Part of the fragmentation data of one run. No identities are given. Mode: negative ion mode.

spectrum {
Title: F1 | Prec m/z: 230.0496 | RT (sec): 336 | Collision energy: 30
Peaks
41.0141 / 43, 88.0394 / 100, 130.0535 / 9, 141.9874 / 12
168.0140 / 11
}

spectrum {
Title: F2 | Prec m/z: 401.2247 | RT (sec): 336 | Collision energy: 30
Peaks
59.0186 / 6, 88.0396 / 100, 130.0641 / 81, 141.1009 / 5
183.1211 / 54, 309.1473 / 15
}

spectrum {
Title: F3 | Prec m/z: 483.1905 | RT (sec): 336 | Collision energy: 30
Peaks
73.0284 / 6, 83.0132 / 5, 88.0381 / 11, 89.0240 / 20
130.0609 / 33, 131.0380 / 10, 142.0503 / 100, 149.0415 / 13
191.0566 / 10, 202.0714 / 19, 220.8870 / 13, 359.0356 / 3
}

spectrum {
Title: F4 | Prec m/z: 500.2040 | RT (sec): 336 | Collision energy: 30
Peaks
257.1354 / 20, 343.1757 / 7, 385.1798 / 30, 385.1980 / 5
385.2195 / 7, 500.2072 / 100
}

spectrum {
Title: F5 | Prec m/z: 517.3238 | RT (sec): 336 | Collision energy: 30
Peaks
472.3004 / 14, 473.2249 / 14, 473.2912 / 80, 517.3231 / 100
}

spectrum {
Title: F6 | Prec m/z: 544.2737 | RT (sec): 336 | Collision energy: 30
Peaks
500.2424 / 100, 500.3050 / 6, 544.2670 / 45
}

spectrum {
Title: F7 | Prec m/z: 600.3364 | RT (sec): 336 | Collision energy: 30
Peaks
556.3281 / 39, 570.3483 / 100, 570.3762 / 20, 600.3302 / 14
}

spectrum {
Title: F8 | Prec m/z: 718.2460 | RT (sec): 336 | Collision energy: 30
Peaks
130.0621 / 9, 587.1788 / 100, 718.2498 / 5
}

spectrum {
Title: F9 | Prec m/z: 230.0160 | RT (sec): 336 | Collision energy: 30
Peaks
41.0152 / 35, 60.9954 / 5, 86.0248 / 5, 88.0404 / 100
130.0488 / 3, 168.0145 / 9
}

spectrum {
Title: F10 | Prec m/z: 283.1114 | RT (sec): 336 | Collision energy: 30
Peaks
87.0095 / 17, 88.0397 / 100, 105.0194 / 14, 130.0630 / 11
199.0615 / 6
}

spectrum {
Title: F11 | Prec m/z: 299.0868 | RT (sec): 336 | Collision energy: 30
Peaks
88.0400 / 100, 130.0624 / 16
}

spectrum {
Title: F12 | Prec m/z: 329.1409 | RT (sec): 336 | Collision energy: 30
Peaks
88.0409 / 79, 185.0920 / 29, 248.9789 / 100
}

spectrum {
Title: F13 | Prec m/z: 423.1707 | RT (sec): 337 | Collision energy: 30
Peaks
145.0623 / 15, 276.1254 / 100
}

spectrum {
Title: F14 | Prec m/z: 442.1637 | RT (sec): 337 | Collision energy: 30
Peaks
88.0396 / 25, 89.0228 / 100, 130.0591 / 63, 131.0316 / 24
221.0728 / 8
}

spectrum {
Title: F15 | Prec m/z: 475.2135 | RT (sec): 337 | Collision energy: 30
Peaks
264.0975 / 100, 415.1923 / 63, 445.2063 / 97
}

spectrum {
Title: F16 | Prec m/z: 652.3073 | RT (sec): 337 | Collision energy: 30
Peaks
652.2794 / 50, 652.3148 / 67, 652.4026 / 100
}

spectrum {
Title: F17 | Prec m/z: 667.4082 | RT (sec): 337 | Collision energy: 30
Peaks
667.3407 / 33, 667.4074 / 100, 667.4285 / 79
}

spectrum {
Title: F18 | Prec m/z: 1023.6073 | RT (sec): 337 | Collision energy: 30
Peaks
1023.5659 / 10, 1023.5809 / 50, 1023.6172 / 100
}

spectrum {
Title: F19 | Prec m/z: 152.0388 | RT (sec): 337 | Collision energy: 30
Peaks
41.0134 / 23, 45.9918 / 24, 152.0363 / 100
}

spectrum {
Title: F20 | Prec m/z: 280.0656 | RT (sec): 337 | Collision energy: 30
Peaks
42.0002 / 13, 44.9989 / 17, 59.0160 / 30, 71.0149 / 36
74.0241 / 17, 75.0118 / 51, 100.0008 / 26, 104.0280 / 7
105.0187 / 100, 130.0164 / 22, 142.0126 / 8, 147.0286 / 16
}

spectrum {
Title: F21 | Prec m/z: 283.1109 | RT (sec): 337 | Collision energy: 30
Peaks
87.0082 / 4, 88.0398 / 100, 105.0199 / 6, 112.0517 / 4
130.0626 / 8
}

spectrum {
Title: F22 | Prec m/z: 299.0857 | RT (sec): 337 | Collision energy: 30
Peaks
88.0399 / 100, 130.0625 / 11
}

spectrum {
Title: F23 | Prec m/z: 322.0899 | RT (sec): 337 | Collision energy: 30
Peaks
88.0398 / 100, 109.0824 / 25, 130.0624 / 41
}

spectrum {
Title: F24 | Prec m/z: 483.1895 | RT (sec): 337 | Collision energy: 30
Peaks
83.0142 / 13, 88.0407 / 34, 89.0245 / 13, 130.0619 / 41
142.0492 / 100, 149.0473 / 29, 191.0548 / 5, 202.0716 / 30
}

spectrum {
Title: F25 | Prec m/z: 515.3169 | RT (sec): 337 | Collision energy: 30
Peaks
145.1011 / 1, 186.1236 / 2, 230.1494 / 1, 414.2736 / 1
471.2910 / 28, 485.2970 / 1, 513.6912 / 1, 515.3183 / 100
}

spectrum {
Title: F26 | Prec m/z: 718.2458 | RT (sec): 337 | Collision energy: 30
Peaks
130.0647 / 3, 515.3209 / 3, 587.1786 / 100
}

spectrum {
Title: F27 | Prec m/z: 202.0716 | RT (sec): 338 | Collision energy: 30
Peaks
59.0152 / 100
}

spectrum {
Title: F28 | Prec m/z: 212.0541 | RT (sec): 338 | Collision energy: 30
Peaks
41.0148 / 30, 58.9772 / 7, 88.0398 / 100, 108.0829 / 9
126.0087 / 48
}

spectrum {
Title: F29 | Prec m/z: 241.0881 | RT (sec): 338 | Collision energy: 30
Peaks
59.0148 / 86, 142.9758 / 100
}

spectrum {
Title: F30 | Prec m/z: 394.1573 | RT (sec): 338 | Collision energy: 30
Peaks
88.0389 / 6, 145.0598 / 17, 164.0681 / 9, 184.0692 / 93
332.1250 / 100
}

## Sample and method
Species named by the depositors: Galaxea fascicularis, Clavularia inflata
Acquired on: ABI Sciex 6600 TripleTOF
Study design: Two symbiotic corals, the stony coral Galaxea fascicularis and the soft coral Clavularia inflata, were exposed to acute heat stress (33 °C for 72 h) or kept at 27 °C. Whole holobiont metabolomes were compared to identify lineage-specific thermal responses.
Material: whole coral holobiont
Method: HILIC, negative mode
Time: 72 h
Treatment: heat stress (33 °C)
Sample: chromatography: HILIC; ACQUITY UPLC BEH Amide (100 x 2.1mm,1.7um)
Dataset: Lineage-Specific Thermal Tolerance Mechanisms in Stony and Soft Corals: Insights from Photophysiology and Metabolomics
